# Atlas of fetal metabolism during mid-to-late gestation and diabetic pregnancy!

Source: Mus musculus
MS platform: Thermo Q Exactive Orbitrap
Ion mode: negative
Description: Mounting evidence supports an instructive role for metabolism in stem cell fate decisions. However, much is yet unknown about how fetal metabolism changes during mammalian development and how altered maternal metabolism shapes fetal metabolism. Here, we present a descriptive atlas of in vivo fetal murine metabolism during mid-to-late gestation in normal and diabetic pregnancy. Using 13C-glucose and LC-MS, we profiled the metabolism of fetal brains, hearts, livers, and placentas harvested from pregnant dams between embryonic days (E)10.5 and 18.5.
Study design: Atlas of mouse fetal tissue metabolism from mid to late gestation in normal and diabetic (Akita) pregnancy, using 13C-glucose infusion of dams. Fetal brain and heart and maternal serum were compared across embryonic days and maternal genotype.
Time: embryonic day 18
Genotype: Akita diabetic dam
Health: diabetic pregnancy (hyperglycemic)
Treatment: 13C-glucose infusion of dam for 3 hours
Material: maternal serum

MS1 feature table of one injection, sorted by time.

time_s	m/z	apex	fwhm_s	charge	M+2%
404	222.064	1.2e5	15	-	-
404	312.907	1.2e5	13	-	-
404	160.023	1.2e5	16	-	-
404	207.050	1.1e5	28	-	-
404	152.882	1.1e5	34	-	-
404	239.002	1.1e5	13	-	-
404	291.065	1.1e5	12	-	-
404	338.036	9.6e4	12	-	-
404	274.050	8.3e4	13	-	-
404	289.995	7.8e4	19	-	-
404	140.070	7.7e4	99	-	-
404	178.992	6.4e4	12	-	-
404	120.011	6.2e4	44	-	-
408	283.029	5.5e5	15	-	-
408	286.069	5.4e5	15	1	30
408	411.081	4.8e5	28	1	-
408	160.060	4.7e5	15	-	-
408	225.064	4.3e5	15	-	-
408	253.102	4.1e5	15	-	-
408	157.056	4.0e5	15	-	-
408	96.979	3.7e5	19	-	-
408	96.943	3.5e5	18	-	-
408	173.007	3.4e5	25	-	-
408	156.983	3.4e5	15	-	-
408	316.079	3.3e5	15	-	-
408	313.055	3.0e5	19	-	-
408	348.085	2.9e5	22	-	-
408	281.087	2.7e5	15	-	-
408	170.832	2.7e5	19	-	-
408	285.119	2.6e5	15	-	-
408	220.057	2.3e5	15	-	-
408	296.063	2.3e5	22	-	-
408	330.018	2.2e5	19	-	-
408	332.016	2.2e5	19	1	-
408	292.089	2.1e5	15	-	-
408	168.835	1.8e5	19	-	-
408	289.068	1.8e5	19	-	-
408	162.067	1.7e5	15	-	-
408	289.079	1.7e5	12	-	-
408	247.092	1.6e5	22	-	-
408	190.050	1.5e5	28	-	-
408	282.032	1.4e5	12	-	-
408	297.057	1.3e5	19	-	-
408	72.942	1.2e5	15	-	-
408	650.136	1.2e5	19	-	-
408	150.885	1.2e5	28	-	-
408	273.100	1.2e5	15	-	-
408	157.049	1.1e5	25	-	-
408	259.122	1.0e5	12	-	-
408	209.065	1.0e5	12	-	-
408	262.012	9.9e4	22	-	-
408	361.005	9.9e4	12	-	-
408	267.991	9.8e4	19	-	-
408	306.011	9.4e4	28	-	-
408	214.048	9.2e4	12	-	-
408	194.009	9.0e4	12	-	-
408	448.130	7.1e4	15	-	-
408	224.001	6.5e4	16	-	-
408	174.039	6.2e4	12	-	-
408	190.034	5.5e4	19	-	-
410	209.029	5.2e5	24	-	-
410	94.923	5.0e5	33	-	-
410	221.041	4.7e5	39	-	-
410	351.056	4.4e5	18	-	-
410	344.073	4.2e5	12	-	-
410	158.032	4.0e5	18	-	-
410	319.005	3.8e5	15	-	-
410	189.087	2.0e5	36	-	-
410	321.001	1.9e5	21	-	-
410	218.939	1.9e5	25	-	-
410	176.008	1.7e5	12	-	-
410	226.995	1.6e5	28	-	-
410	438.146	1.6e5	15	-	-
410	140.008	1.6e5	15	-	-
410	98.954	1.5e5	27	-	-
410	220.936	1.5e5	22	-	-
410	118.063	1.5e5	24	-	-
410	353.053	1.5e5	15	-	-
410	257.053	1.5e5	15	-	-
410	325.025	1.5e5	15	-	-
410	172.829	1.4e5	22	-	-
410	98.939	1.2e5	15	-	-
410	338.061	1.2e5	18	-	-
410	304.015	1.2e5	25	-	-
410	323.077	1.1e5	28	-	-
410	181.027	1.0e5	28	-	-
410	110.897	1.0e5	31	-	-
410	311.107	1.0e5	21	-	-
410	250.038	1.0e5	15	-	-
410	373.075	9.6e4	30	-	-
410	310.926	7.7e4	15	-	-
410	189.075	7.2e4	19	-	-
410	308.929	6.6e4	12	-	-
410	230.066	6.4e4	25	-	-
410	282.118	5.7e4	34	-	-
413	195.124	4.3e5	48	-	-
413	96.958	3.9e5	21	-	-
413	306.099	3.4e5	12	-	-
413	96.994	3.1e5	15	-	-
413	299.023	2.7e5	15	-	-
413	185.011	2.5e5	15	-	-
413	133.050	2.3e5	39	-	-
413	217.115	2.2e5	9	-	-
413	369.119	1.8e5	31	-	-
413	72.007	1.5e5	21	-	-
413	321.081	1.5e5	18	-	-
413	305.044	1.3e5	34	-	-
413	238.986	1.2e5	36	-	-
413	108.900	1.1e5	28	-	-
413	98.991	1.1e5	22	-	-
413	206.048	1.1e5	21	-	-
413	96.981	9.5e4	15	-	-
413	96.955	8.1e4	28	-	-
413	359.073	6.8e4	21	-	-
417	262.986	5.2e5	27	-	-
417	263.989	4.6e5	33	1	-
417	195.038	3.5e5	36	-	-
417	304.133	2.3e5	12	-	-
417	195.085	2.3e5	45	-	-
417	276.974	2.3e5	15	-	-
417	195.030	1.9e5	21	-	-
417	161.007	1.7e5	27	-	-
417	298.027	8.2e4	12	-	-
417	176.055	7.5e4	30	-	-
417	124.999	7.5e4	12	-	-
417	102.018	7.3e4	40	-	-
420	398.097	4.2e5	15	-	-
420	405.113	2.8e5	12	-	-
420	263.998	2.6e5	33	-	-
420	265.996	2.4e5	27	-	-
420	91.029	2.3e5	18	-	-
420	402.103	2.2e5	12	-	-
420	274.976	2.2e5	15	-	-
420	195.067	2.1e5	15	-	-
420	115.002	2.1e5	61	-	-
420	196.063	1.6e5	33	-	-
420	195.064	1.5e5	15	-	-
420	392.128	1.4e5	21	-	-
420	253.008	1.4e5	12	-	-
420	117.018	1.3e5	69	-	-
420	159.065	1.3e5	24	-	-
423	261.991	4.9e5	27	-	-
423	388.123	4.0e5	30	-	-
423	403.052	2.9e5	15	-	-
423	378.123	2.4e5	24	-	-
423	212.019	2.2e5	15	-	-
423	369.082	2.1e5	24	-	-
423	96.993	1.6e5	36	-	-
423	395.138	1.4e5	24	-	-
423	233.987	1.3e5	12	-	-
423	311.036	1.0e5	24	-	-
423	154.111	1.0e5	15	-	-
423	203.074	9.8e4	36	-	-
423	201.100	8.2e4	21	-	-
423	361.097	6.6e4	12	-	-
426	195.057	4.5e5	33	-	-
426	115.029	3.4e5	15	-	-
426	359.108	2.3e5	21	-	-
426	215.052	2.1e5	39	-	-
426	215.007	2.0e5	39	-	-
426	223.086	2.0e5	27	-	-
426	293.009	1.9e5	27	-	-
426	190.037	1.6e5	18	-	-
426	292.071	1.6e5	15	-	-
426	345.102	1.4e5	30	-	-
426	218.075	1.3e5	30	-	-
426	340.144	1.3e5	36	-	-
426	316.113	1.1e5	27	-	-
426	229.082	1.1e5	39	-	-
426	155.058	9.7e4	21	-	-
426	96.960	9.5e4	27	-	-
426	221.073	9.3e4	18	-	-
426	380.129	9.0e4	15	-	-
426	221.029	8.4e4	21	-	-
426	383.139	6.7e4	15	-	-
426	379.067	6.4e4	21	-	-
429	221.063	4.7e5	30	-	-
429	215.073	3.3e5	30	-	-
429	215.017	3.2e5	30	-	-
429	214.988	3.2e5	30	-	-
429	183.961	2.9e5	12	-	-
429	225.053	2.7e5	30	-	-
429	288.084	2.6e5	27	-	-
429	215.048	2.3e5	39	-	-
429	170.056	2.1e5	33	-	-
429	318.040	2.0e5	21	-	-
429	352.091	1.5e5	21	-	-
429	221.095	1.4e5	33	-	-
429	318.094	1.4e5	18	-	-
429	182.988	1.3e5	97	-	-
429	347.073	1.3e5	27	-	-
429	233.029	1.1e5	12	-	-
429	277.031	1.1e5	15	-	-
429	154.039	1.1e5	18	-	-
429	223.135	9.3e4	27	-	-
429	231.097	8.4e4	24	-	-
429	154.009	6.7e4	24	-	-
431	217.020	3.0e5	21	-	-
431	281.026	2.6e5	21	-	-
431	223.011	2.0e5	21	-	-
